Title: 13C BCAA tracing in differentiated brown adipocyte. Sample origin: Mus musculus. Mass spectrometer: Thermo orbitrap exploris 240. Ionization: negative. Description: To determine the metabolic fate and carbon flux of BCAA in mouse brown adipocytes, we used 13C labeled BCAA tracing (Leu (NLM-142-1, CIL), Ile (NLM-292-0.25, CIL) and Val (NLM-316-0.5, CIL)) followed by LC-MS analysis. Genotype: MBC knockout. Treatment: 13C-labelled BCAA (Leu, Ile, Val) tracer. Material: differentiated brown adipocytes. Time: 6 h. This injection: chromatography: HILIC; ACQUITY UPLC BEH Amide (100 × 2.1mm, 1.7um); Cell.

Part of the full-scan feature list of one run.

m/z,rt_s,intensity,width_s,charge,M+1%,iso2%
104.0619,186,1.0e5,10,-,-,-
173.9575,186,7.4e4,20,-,-,-
292.9460,186,6.5e4,19,-,-,-
267.0908,186,1.2e5,26,-,-,-
403.0999,186,1.1e5,9,-,-,-
310.9022,186,8.5e4,18,-,-,-
179.0351,186,7.1e4,9,-,-,-
119.0170,187,2.4e5,25,1,14,-
156.0014,187,1.5e5,27,-,-,-
135.0452,187,1.4e5,31,-,-,-
203.0232,187,1.3e5,21,-,-,-
232.9791,187,1.1e5,19,-,-,-
103.0586,187,6.6e4,13,-,-,-
172.9579,188,6.8e5,19,-,-,-
149.0456,188,3.4e5,12,-,-,-
209.9690,188,2.7e5,10,-,-,-
236.9924,188,1.7e5,18,1,14,-
159.1027,188,9.9e4,14,-,-,-
299.0064,188,8.6e4,18,-,-,-
121.0314,188,6.5e4,24,-,-,-
201.0256,189,7.8e5,23,-,-,-
209.0667,189,2.1e5,11,-,-,-
99.0064,189,1.3e5,17,-,-,-
101.9809,189,1.1e5,28,-,-,-
179.0382,190,3.5e5,24,-,-,-
196.9944,190,1.3e5,17,-,-,-
206.9944,190,7.5e4,7,-,-,-
203.0326,190,7.0e4,7,-,-,-
341.1449,191,1.8e5,12,1,17,-
225.9268,191,1.3e5,42,-,-,-
166.0146,191,1.3e5,8,-,-,-
109.0408,191,9.7e4,25,-,-,-
129.0558,191,3.7e5,12,-,-,-
121.0507,191,2.4e5,6,-,-,-
181.0718,191,1.8e5,7,-,-,-
167.8366,191,1.6e5,5,-,-,-
235.9738,191,1.3e5,24,-,-,-
223.0588,191,1.1e5,5,-,-,-
254.9487,191,6.7e4,12,-,-,-
305.0968,192,9.0e5,4,1,13,-
